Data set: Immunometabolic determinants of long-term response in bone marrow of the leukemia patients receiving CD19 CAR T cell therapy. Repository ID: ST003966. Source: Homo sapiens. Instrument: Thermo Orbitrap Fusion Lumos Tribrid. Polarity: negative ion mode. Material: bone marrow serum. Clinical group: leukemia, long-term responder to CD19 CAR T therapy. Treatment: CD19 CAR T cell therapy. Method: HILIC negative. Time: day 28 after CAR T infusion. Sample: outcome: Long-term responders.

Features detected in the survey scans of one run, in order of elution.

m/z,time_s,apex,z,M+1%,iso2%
227.092,137,8.1e4,-,-,-
189.067,137,8.0e4,-,-,-
113.061,137,6.7e4,-,-,-
119.017,138,1.1e6,-,-,-
582.378,138,6.2e5,1,30,-
283.080,138,5.7e5,1,18,-
315.146,138,4.1e5,-,-,-
111.045,138,3.6e5,-,-,-
401.088,138,3.0e5,-,-,-
237.109,138,2.6e5,-,-,-
478.294,138,2.3e5,1,39,-
72.993,138,1.9e5,-,-,-
239.035,138,1.9e5,-,-,-
506.325,138,1.7e5,-,-,-
299.259,138,1.6e5,-,-,-
379.251,138,1.3e5,-,-,-
215.092,138,1.3e5,-,-,-
289.106,138,1.2e5,-,-,-
406.269,138,1.2e5,-,-,-
136.991,138,1.1e5,-,-,-
761.582,138,1.1e5,-,-,-
233.057,138,9.6e4,-,-,-
257.947,138,9.0e4,-,-,-
223.997,138,8.5e4,-,-,-
88.004,138,8.4e4,-,-,-
142.944,138,7.8e4,-,-,-
353.199,138,7.3e4,-,-,-
309.171,138,9.1e5,1,19,10
480.310,138,8.5e5,1,26,-
578.347,138,7.6e5,-,-,-
217.042,138,4.2e5,1,26,-
240.043,138,4.1e5,-,-,-
263.940,138,3.6e5,-,-,-
407.281,138,3.2e5,-,-,-
256.961,138,3.1e5,-,-,-
277.183,138,2.9e5,-,-,-
291.200,138,2.6e5,-,-,-
243.160,138,2.5e5,-,-,-
145.087,138,2.3e5,-,-,-
305.216,138,2.3e5,-,-,-
581.366,138,2.3e5,-,-,-
365.268,138,1.9e5,-,-,-
112.999,138,1.9e5,-,-,-
312.254,138,1.9e5,-,-,-
351.164,138,1.7e5,-,-,-
329.233,138,1.3e5,-,-,-
285.979,138,1.3e5,-,-,-
452.279,138,1.2e5,-,-,-
299.186,138,1.2e5,-,-,-
187.051,138,1.2e5,-,-,-
145.014,138,1.1e5,-,-,-
116.035,138,1.1e5,-,-,-
185.082,138,1.1e5,-,-,-
277.144,138,1.1e5,-,-,-
182.032,138,1.0e5,-,-,-
195.139,138,9.2e4,-,-,-
214.058,138,8.9e4,-,-,-
335.223,138,8.8e4,-,-,-
295.228,138,8.6e4,-,-,-
241.108,138,8.5e4,-,-,-
270.208,138,8.0e4,-,-,-
225.150,138,7.9e4,-,-,-
185.963,138,7.8e4,-,-,-
173.036,138,7.4e4,-,-,-
120.017,138,7.3e4,-,-,-
245.103,138,7.1e4,-,-,-
166.051,138,6.5e4,-,-,-
155.002,139,8.4e5,-,-,-
220.147,139,4.7e5,-,-,-
160.937,139,3.8e5,-,-,-
143.071,139,2.7e5,-,-,-
222.158,139,2.4e5,-,-,-
186.114,139,1.9e5,-,-,-
215.002,139,1.8e5,-,-,-
171.077,139,1.7e5,-,-,-
167.035,139,1.6e5,-,-,-
199.007,139,1.5e5,-,-,-
111.031,139,1.5e5,-,-,-
337.236,139,1.4e5,-,-,-
232.561,139,1.4e5,-,-,-
254.961,139,1.4e5,-,-,-
313.239,139,1.3e5,-,-,-
290.176,139,1.2e5,-,-,-
171.066,139,1.2e5,-,-,-
132.923,139,1.2e5,-,-,-
552.332,139,1.1e5,-,-,-
255.114,139,1.0e5,-,-,-
351.218,139,1.0e5,-,-,-
346.000,139,9.6e4,-,-,-
245.140,139,9.2e4,-,-,-
135.971,139,8.7e4,-,-,-
97.066,139,8.6e4,-,-,-
192.116,139,7.8e4,-,-,-
173.082,139,7.5e4,-,-,-
179.038,139,4.5e5,-,-,-
229.144,139,3.7e5,-,-,-
265.148,139,3.0e5,-,-,-
247.073,139,1.9e5,-,-,-
173.009,139,1.7e5,-,-,-
214.145,139,1.7e5,-,-,-
185.013,139,1.4e5,-,-,-
227.165,139,1.3e5,-,-,-
355.159,139,1.2e5,-,-,-
301.139,139,1.1e5,-,-,-
157.037,139,1.0e5,-,-,-
317.114,139,9.1e4,-,-,-
178.044,139,8.3e4,-,-,-
154.037,140,1.7e5,-,-,-
80.965,140,1.6e5,-,-,-
95.952,140,1.2e5,-,-,-
251.096,140,1.1e5,-,-,-
157.051,140,1.1e5,-,-,-
174.955,140,9.0e4,-,-,-
172.958,141,1.2e6,-,-,-
94.981,141,7.7e5,-,-,-
232.925,141,6.4e5,-,-,-
162.020,141,3.3e5,-,-,-
579.351,141,2.3e5,-,-,-
190.051,141,2.0e5,-,-,-
187.098,141,1.3e5,-,-,-
221.031,141,1.1e5,-,-,-
249.186,141,1.1e5,-,-,-
215.129,141,1.0e5,-,-,-
207.012,141,8.6e4,-,-,-
193.160,141,8.5e4,-,-,-
341.270,141,8.0e4,-,-,-
314.928,141,7.9e4,-,-,-
291.160,141,6.8e4,-,-,-
172.098,141,6.8e4,-,-,-
148.040,141,1.2e6,-,-,-
140.986,141,1.1e6,-,-,-
216.078,141,1.1e6,1,13,-
163.076,141,9.4e5,-,-,-
580.363,141,6.2e5,-,-,-
154.948,141,5.5e5,-,-,-
298.156,141,4.4e5,-,-,-
118.927,141,4.4e5,-,-,-
476.279,141,4.1e5,-,-,-
149.024,141,3.6e5,-,-,-
127.999,141,1.9e5,-,-,-
121.044,141,1.8e5,-,-,-
160.943,141,1.8e5,-,-,-
233.030,141,1.6e5,-,-,-
445.115,141,1.5e5,-,-,-
310.239,141,1.5e5,-,-,-
556.353,141,1.5e5,-,-,-
199.098,141,1.4e5,-,-,-
299.149,141,1.4e5,-,-,-
269.082,141,1.3e5,-,-,-
524.279,141,1.1e5,-,-,-
408.284,141,1.1e5,-,-,-
298.247,141,1.1e5,-,-,-
211.098,141,1.1e5,-,-,-
127.040,141,1.1e5,-,-,-
170.082,141,8.7e4,-,-,-
184.052,141,8.5e4,-,-,-
141.936,141,7.6e4,-,-,-
183.012,141,7.3e4,-,-,-
303.233,141,7.3e4,-,-,-
98.025,142,1.6e5,-,-,-
71.050,142,1.4e5,-,-,-
232.979,142,1.2e5,-,-,-
323.169,142,8.7e4,-,-,-
142.999,142,7.8e4,-,-,-
196.994,142,5.6e5,-,-,-
228.160,142,3.8e5,-,-,-
146.046,142,2.0e5,-,-,-
96.960,142,1.8e5,-,-,-
80.922,142,1.5e5,-,-,-
78.924,142,1.3e5,-,-,-
173.957,142,1.3e5,-,-,-
292.892,142,1.2e5,-,-,-
294.620,142,1.0e5,-,-,-
112.955,142,9.9e4,-,-,-
211.134,142,8.1e4,-,-,-
147.030,142,7.9e4,-,-,-
154.099,142,7.1e4,-,-,-
313.165,143,2.7e5,-,-,-
86.025,143,2.6e5,-,-,-
279.614,143,2.3e5,-,-,-
253.145,143,2.1e5,-,-,-
201.113,143,1.7e5,-,-,-
76.970,143,1.1e5,-,-,-
175.051,143,1.1e5,-,-,-
257.140,143,7.9e4,-,-,-
363.254,143,7.0e4,-,-,-
172.088,143,1.2e6,-,-,-
243.992,143,2.8e5,-,-,-
132.075,143,1.0e5,-,-,-
233.924,143,9.8e4,-,-,-
113.027,143,8.5e4,-,-,-
297.169,143,7.9e4,-,-,-
83.014,143,7.6e4,-,-,-
202.051,144,7.9e5,-,-,-
300.135,144,6.0e5,-,-,-
117.019,144,4.0e5,-,-,-
265.063,144,4.0e5,2,29,-
237.062,144,3.5e5,-,-,-
469.227,144,3.0e5,1,25,-
500.279,144,2.3e5,1,29,-
248.080,144,2.3e5,2,27,-
117.044,144,1.9e5,-,-,-
602.347,144,1.7e5,-,-,-
260.056,144,1.2e5,-,-,-
297.280,144,1.1e5,-,-,-
287.975,144,1.1e5,-,-,-
164.080,144,1.1e5,-,-,-
244.138,144,1.1e5,-,-,-
509.289,144,1.1e5,-,-,-
477.282,144,9.3e4,-,-,-
365.234,144,8.0e4,-,-,-
223.082,144,7.8e4,-,-,-
173.036,144,7.0e4,-,-,-
367.159,144,6.9e4,-,-,-
279.161,144,6.9e4,-,-,-
472.230,145,1.4e5,-,-,-
190.965,145,6.9e5,-,-,-
461.312,145,1.4e5,-,-,-
100.934,145,1.4e5,-,-,-
115.921,145,1.2e5,-,-,-
173.962,145,9.0e4,-,-,-
283.273,145,8.1e4,-,-,-
115.044,146,6.6e5,-,-,-
280.116,146,9.9e4,-,-,-
299.075,146,8.9e4,-,-,-
156.991,146,8.4e4,-,-,-
112.004,146,8.1e4,-,-,-
165.019,146,3.1e5,-,-,-
213.113,146,1.1e5,-,-,-
117.932,146,6.7e4,-,-,-
85.029,147,8.5e5,-,-,-
195.103,147,7.1e5,-,-,-
232.059,147,6.9e5,-,-,-
221.067,147,2.0e5,-,-,-
226.068,147,2.0e5,-,-,-
153.019,147,1.1e5,-,-,-
112.015,147,6.0e5,-,-,-
71.014,147,3.7e5,-,-,-
261.074,147,3.4e5,-,-,-
220.767,147,1.9e5,-,-,-
226.761,147,8.4e4,-,-,-
164.002,147,8.3e4,-,-,-
225.571,148,5.5e5,-,-,-
284.223,148,2.6e5,-,-,-
80.920,149,6.0e5,-,-,-
227.067,149,5.8e5,1,12,-
78.922,149,5.4e5,-,-,-
315.127,149,1.1e5,-,-,-
196.106,149,1.1e5,-,-,-
151.113,149,1.1e5,-,-,-
373.102,149,2.9e5,-,-,-
115.944,149,2.8e5,-,-,-
287.089,149,1.5e5,-,-,-
254.933,149,9.8e4,-,-,-
151.061,149,9.4e4,-,-,-
209.068,149,9.0e4,-,-,-
222.765,150,4.1e5,-,-,-
238.877,150,1.3e5,-,-,-
243.965,150,9.5e4,-,-,-
158.935,150,9.3e4,-,-,-
158.950,150,6.0e5,1,10,-
293.088,150,3.0e5,-,-,-
375.100,150,3.0e5,2,28,-
80.921,150,2.2e5,-,-,-
78.923,150,1.9e5,-,-,-
283.999,150,1.4e5,-,-,-
303.681,150,6.7e4,-,-,-
179.844,151,6.8e5,1,16,-
307.900,151,3.5e5,1,13,-
306.994,151,3.2e5,-,-,-
197.043,151,2.6e5,-,-,-
449.131,151,2.1e5,-,-,-
182.840,151,1.9e5,-,-,-
158.945,151,1.9e5,-,-,-
253.069,151,1.3e5,-,-,-
252.935,151,1.2e5,-,-,-
240.875,151,1.2e5,-,-,-
166.045,151,1.1e5,-,-,-
610.373,151,9.4e4,-,-,-
224.068,151,8.8e4,-,-,-
225.972,151,7.2e4,-,-,-
372.118,151,6.4e4,-,-,-
181.842,151,7.9e5,-,-,-
308.992,151,3.5e5,-,-,-
176.850,151,3.3e5,-,-,-
216.948,151,1.1e5,-,-,-
274.025,151,8.6e4,-,-,-
161.914,151,7.2e4,-,-,-
218.946,152,9.3e4,-,-,-
259.968,152,8.1e4,-,-,-
309.897,152,3.7e5,-,-,-
182.825,153,4.0e5,-,-,-
184.823,153,2.2e5,-,-,-
241.967,153,9.3e4,-,-,-
574.252,154,1.9e5,1,27,88
162.920,154,8.0e4,-,-,-
160.922,154,7.9e4,-,-,-
256.967,154,1.2e6,1,7,103
271.978,154,4.2e5,-,-,-
169.850,154,3.9e5,-,-,-
272.944,154,3.3e5,-,-,-
224.763,154,3.0e5,-,-,-
167.852,154,2.7e5,-,-,-
158.845,154,1.2e5,-,-,-
216.854,154,1.0e5,-,-,-
178.296,154,9.6e4,-,-,-
177.870,154,7.9e4,-,-,-
160.843,155,2.1e5,-,-,-
171.848,155,1.5e5,-,-,-
162.841,155,1.1e5,-,-,-
243.766,156,1.6e5,-,-,-
241.768,157,8.0e4,-,-,-
245.764,157,7.3e4,-,-,-
273.976,157,3.9e5,-,-,-
270.946,157,3.3e5,-,-,-
261.007,158,5.8e5,1,11,-
178.296,158,8.1e4,-,-,-
155.061,158,8.1e4,-,-,-
239.078,158,6.4e4,-,-,-
241.145,159,1.5e5,-,-,-
137.036,161,9.4e4,-,-,-
263.950,162,9.5e4,-,-,-
114.936,162,1.4e5,-,-,-
164.043,163,2.3e5,-,-,-
376.013,164,1.2e5,-,-,-
290.969,164,8.5e4,-,-,-
210.088,164,6.6e4,-,-,-
180.030,164,1.8e5,-,-,-
255.047,164,8.4e4,-,-,-
213.017,165,7.2e5,-,-,-
137.095,165,2.1e5,-,-,-
163.040,165,1.9e5,-,-,-
132.996,165,6.5e4,-,-,-
202.958,165,6.4e4,-,-,-
215.014,166,2.6e5,-,-,-
228.028,166,1.1e5,-,-,-
178.815,166,9.3e4,-,-,-
211.098,167,6.6e4,-,-,-
135.066,167,1.8e5,-,-,-
114.028,167,1.8e5,-,-,-
195.087,167,1.2e5,-,-,-
226.145,167,6.4e4,-,-,-
121.029,168,1.3e6,-,-,-
201.957,168,5.6e5,-,-,-
166.994,168,7.9e4,-,-,-
149.045,168,8.5e5,1,7,-
151.948,168,1.9e5,-,-,-
118.992,168,1.8e5,-,-,-
471.243,168,1.2e5,-,-,-
342.265,168,6.7e4,-,-,-
471.224,168,6.5e4,-,-,-
177.040,169,1.1e6,-,-,-
145.050,169,6.5e4,-,-,-
118.030,170,6.5e4,-,-,-
99.045,171,3.2e5,-,-,-
267.072,171,1.4e5,-,-,-
461.312,171,6.9e4,-,-,-
140.010,171,1.0e5,-,-,-
132.038,173,1.1e5,-,-,-
257.984,174,8.5e4,-,-,-
113.027,174,7.8e4,-,-,-
166.015,174,1.3e5,-,-,-
309.119,174,1.2e5,-,-,-
87.011,174,8.2e4,-,-,-
249.186,175,6.9e4,-,-,-
197.068,177,6.7e5,-,-,-
288.003,177,1.8e5,-,-,-
151.040,178,5.6e5,1,11,-
119.035,179,4.3e5,-,-,-
107.050,179,1.1e5,-,-,-
287.984,179,6.9e4,-,-,-
306.044,179,1.1e5,-,-,-
155.071,185,8.5e4,-,-,-
103.957,185,8.0e4,-,-,-
119.050,185,7.4e4,-,-,-
300.031,186,7.2e4,-,-,-
179.038,186,1.8e5,-,-,-
85.066,186,7.2e4,-,-,-
165.056,187,1.0e6,-,-,-
147.045,187,8.3e4,-,-,-
166.059,189,1.1e5,-,-,-
214.018,190,1.2e5,-,-,-
287.975,190,8.1e4,-,-,-
288.019,190,7.2e4,-,-,-
147.947,191,1.7e5,-,-,-
223.028,191,2.6e5,-,-,-
415.115,193,1.8e5,-,-,-
207.087,196,1.5e5,-,-,-
179.038,197,2.2e5,-,-,-
121.992,197,1.4e5,-,-,-
145.051,197,8.8e4,-,-,-
269.984,197,1.5e5,-,-,-
160.937,198,1.3e5,-,-,-
178.297,198,9.1e4,-,-,-
790.561,198,2.1e5,1,44,-
206.155,199,1.1e5,-,-,-
138.056,201,9.1e4,-,-,-
279.072,201,9.2e4,-,-,-
788.546,201,7.1e4,-,-,-
275.041,202,8.5e4,-,-,-
